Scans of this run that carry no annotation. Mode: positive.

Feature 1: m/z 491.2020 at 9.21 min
[82.977,0.14 | 226.103,0.14 | 228.119,1.00 | 229.120,0.10 | 271.028,0.11 | 286.080,0.40 | 288.073,0.28 | 289.082,0.10 | 290.067,0.13 | 317.040,0.10 | 384.088,0.08 | 445.973,0.11 | 448.972,0.11 | 453.784,0.10]

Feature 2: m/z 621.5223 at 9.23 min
[113.130,0.30 | 117.093,0.13 | 216.201,0.13 | 228.126,0.15 | 255.267,0.41 | 256.267,0.16 | 313.305,1.00 | 314.315,0.16 | 371.342,0.17 | 417.963,0.13 | 497.989,0.13 | 558.023,0.14 | 585.086,0.13 | 618.426,0.16]

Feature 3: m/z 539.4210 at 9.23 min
[275.805,0.07 | 282.277,0.24 | 283.281,0.08 | 299.304,0.09 | 495.911,0.06 | 499.282,0.05 | 503.440,0.06 | 536.578,0.06 | 536.613,0.09 | 537.487,0.06 | 537.534,0.11 | 537.606,0.10 | 537.880,0.08 | 539.425,1.00]

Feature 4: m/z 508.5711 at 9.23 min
[196.088,0.05 | 207.107,0.08 | 208.098,0.07 | 228.118,0.26 | 245.095,0.06 | 256.260,0.07 | 256.298,0.07 | 268.289,0.06 | 285.327,0.05 | 309.022,0.07 | 344.023,0.09 | 393.254,0.08 | 413.393,0.06 | 508.578,1.00]

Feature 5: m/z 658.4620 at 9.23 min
[81.031,0.41 | 115.110,0.98 | 117.088,0.52 | 173.153,1.00 | 228.121,0.69 | 231.199,0.65 | 233.173,0.52 | 243.173,0.49 | 313.197,0.40 | 369.267,0.33 | 371.237,0.41 | 429.276,0.42 | 501.339,0.46 | 561.385,0.36]

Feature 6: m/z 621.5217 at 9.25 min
[111.114,0.26 | 117.095,0.81 | 197.222,0.92 | 228.114,0.22 | 229.924,0.24 | 248.919,0.26 | 251.189,0.37 | 255.271,0.74 | 256.270,0.24 | 291.225,0.30 | 292.225,0.22 | 313.310,1.00 | 314.311,0.34 | 621.514,0.63]

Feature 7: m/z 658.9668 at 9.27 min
[81.030,0.30 | 115.111,0.69 | 117.090,0.22 | 173.152,1.00 | 175.134,0.23 | 214.156,0.47 | 228.123,0.40 | 231.194,0.28 | 233.168,0.17 | 243.174,0.42 | 347.277,0.40 | 369.253,0.24 | 427.303,0.26 | 429.281,0.17]

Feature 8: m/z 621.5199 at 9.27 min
[117.090,0.49 | 127.150,0.67 | 155.180,0.23 | 173.152,0.22 | 197.224,0.69 | 198.212,0.25 | 228.118,0.92 | 255.270,0.61 | 291.217,0.53 | 313.310,1.00 | 314.311,0.34 | 336.752,0.22 | 423.942,0.26 | 449.353,0.22]

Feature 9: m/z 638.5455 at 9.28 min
[101.096,0.74 | 143.102,0.98 | 156.989,0.80 | 199.162,0.87 | 228.103,0.65 | 301.188,0.73 | 309.220,0.89 | 314.305,0.67 | 408.011,0.91 | 525.848,0.64 | 554.973,0.89 | 563.394,0.69 | 577.401,0.93 | 621.542,1.00]

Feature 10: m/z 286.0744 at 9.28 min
[80.945,0.08 | 107.970,0.06 | 215.887,0.09 | 217.884,0.05 | 220.868,0.05 | 228.121,1.00 | 228.149,0.09 | 229.122,0.15 | 243.883,0.10 | 246.131,0.09 | 281.903,0.08 | 284.294,0.14 | 284.332,0.30 | 286.075,0.08]

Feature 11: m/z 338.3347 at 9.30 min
[95.082,1.00 | 121.098,0.26 | 169.106,0.59 | 187.981,0.69 | 209.186,0.56 | 219.147,0.62 | 276.004,0.49 | 278.149,0.58 | 283.278,0.53 | 296.345,0.56 | 296.966,0.39 | 303.298,0.62 | 327.221,0.67]

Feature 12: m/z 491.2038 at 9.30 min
[134.075,0.13 | 199.163,0.19 | 228.119,1.00 | 229.119,0.19 | 230.123,0.10 | 233.179,0.10 | 286.081,0.83 | 286.179,0.12 | 287.090,0.14 | 288.068,0.19 | 347.319,0.09 | 447.338,0.09 | 448.340,0.08 | 489.356,0.10]

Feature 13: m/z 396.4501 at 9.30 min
[192.033,0.05 | 209.883,0.04 | 228.122,0.30 | 229.115,0.02 | 264.054,0.05 | 277.185,0.06 | 281.084,0.06 | 298.337,0.10 | 348.113,0.05 | 396.454,1.00]

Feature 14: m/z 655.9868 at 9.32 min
[115.113,0.30 | 117.089,0.23 | 118.095,0.15 | 159.141,0.16 | 173.154,1.00 | 175.128,0.23 | 176.138,0.24 | 228.118,0.25 | 231.195,0.27 | 233.172,0.16 | 307.238,0.12 | 369.259,0.26 | 371.240,0.13 | 446.325,0.13]

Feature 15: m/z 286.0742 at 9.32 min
[80.947,0.14 | 193.077,0.05 | 228.118,1.00 | 229.122,0.10 | 230.871,0.05 | 284.320,0.07]

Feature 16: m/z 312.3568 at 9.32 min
[111.053,0.05 | 143.959,0.03 | 168.003,0.01 | 188.063,0.01 | 228.122,0.14 | 229.122,0.07 | 252.046,0.03 | 285.148,0.03 | 294.292,0.03 | 296.954,0.03 | 310.309,0.03 | 312.360,1.00]

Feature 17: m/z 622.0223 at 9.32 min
[117.091,0.14 | 196.105,0.13 | 206.139,0.15 | 227.211,0.14 | 228.114,0.15 | 250.107,0.13 | 263.065,0.14 | 287.950,0.12 | 311.084,0.13 | 382.161,0.20 | 425.998,0.14 | 508.399,0.13 | 620.424,0.17 | 622.030,1.00]

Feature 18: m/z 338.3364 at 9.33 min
[83.086,0.24 | 114.091,0.17 | 150.971,0.14 | 203.155,0.30 | 248.134,0.21 | 263.052,0.24 | 277.338,0.13 | 282.272,0.18 | 295.178,0.13 | 303.310,0.21 | 304.308,0.17 | 320.329,0.23 | 321.319,0.25 | 338.339,1.00]

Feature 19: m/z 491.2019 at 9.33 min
[95.083,0.09 | 98.983,0.12 | 99.004,0.08 | 206.145,0.11 | 216.793,0.07 | 228.118,1.00 | 286.077,0.95 | 287.085,0.23 | 288.072,0.15 | 295.806,0.08 | 319.801,0.08 | 333.092,0.08 | 382.294,0.08 | 408.768,0.10]

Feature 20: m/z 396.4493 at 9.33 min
[210.114,0.03 | 228.119,0.22 | 229.118,0.04 | 230.978,0.02 | 251.216,0.04 | 298.343,0.08 | 299.345,0.05 | 321.104,0.05 | 325.154,0.03 | 339.199,0.03 | 353.164,0.03 | 380.243,0.03 | 394.345,0.05 | 396.453,1.00]

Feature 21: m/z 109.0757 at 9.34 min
[108.062,0.45 | 109.076,1.00 | 109.127,0.08]

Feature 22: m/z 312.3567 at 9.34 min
[144.971,0.06 | 163.147,0.11 | 201.057,0.07 | 228.117,0.25 | 229.004,0.07 | 252.869,0.03 | 264.050,0.07 | 283.062,0.04 | 293.278,0.05 | 310.303,0.06 | 312.361,1.00]

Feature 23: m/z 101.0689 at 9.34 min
[100.114,0.28 | 101.072,1.00 | 101.121,0.04 | 101.391,0.04]

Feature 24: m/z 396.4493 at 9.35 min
[126.073,0.07 | 139.148,0.11 | 191.040,0.11 | 228.116,0.50 | 229.124,0.06 | 230.124,0.11 | 265.189,0.05 | 299.351,0.06 | 354.069,0.06 | 372.194,0.07 | 378.976,0.08 | 379.307,0.07 | 394.435,0.07 | 396.452,1.00]

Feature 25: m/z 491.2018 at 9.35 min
[138.899,0.08 | 228.118,1.00 | 229.122,0.26 | 260.218,0.12 | 281.838,0.07 | 281.984,0.07 | 286.074,0.54 | 287.080,0.08 | 288.069,0.15 | 288.186,0.06 | 409.074,0.06 | 432.332,0.07 | 469.774,0.07 | 475.395,0.05]

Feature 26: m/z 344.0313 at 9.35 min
[171.100,0.07 | 228.121,1.00 | 228.162,0.08 | 229.127,0.10 | 229.922,0.06 | 240.235,0.11 | 258.082,0.10 | 269.028,0.09 | 279.879,0.07 | 301.869,0.05 | 308.055,0.11 | 324.283,0.05 | 342.145,0.13 | 342.282,0.14]

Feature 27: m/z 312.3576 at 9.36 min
[179.990,0.05 | 208.001,0.04 | 228.115,0.19 | 228.152,0.04 | 228.170,0.04 | 230.969,0.05 | 310.311,0.09 | 312.362,1.00]

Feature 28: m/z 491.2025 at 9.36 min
[98.983,0.08 | 228.119,1.00 | 229.119,0.13 | 268.923,0.07 | 286.075,0.92 | 286.941,0.10 | 287.080,0.11 | 288.074,0.18 | 337.113,0.08 | 423.390,0.06 | 431.188,0.08 | 432.144,0.08 | 434.075,0.07 | 450.995,0.07]

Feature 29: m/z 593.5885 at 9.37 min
[145.031,0.14 | 221.935,0.17 | 228.118,0.49 | 252.963,0.14 | 263.230,0.13 | 286.071,0.13 | 309.323,0.62 | 310.306,1.00 | 311.310,0.17 | 316.285,0.16 | 327.328,0.63 | 590.396,0.27 | 590.732,0.30 | 591.497,0.13]

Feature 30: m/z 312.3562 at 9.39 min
[228.123,0.13 | 310.314,0.04 | 312.359,1.00]

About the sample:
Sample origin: Homo sapiens
MS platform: maXis
Study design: Skin swab extracts from human subjects, including lesions, were analysed by LC-MS/MS for untargeted metabolomics. Swabs were arranged on two plates, with blanks, pooled QCs, saline and lotion controls.
Preparation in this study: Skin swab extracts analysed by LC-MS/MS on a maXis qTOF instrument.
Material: skin swab extract
Study: skin swabs
MassIVE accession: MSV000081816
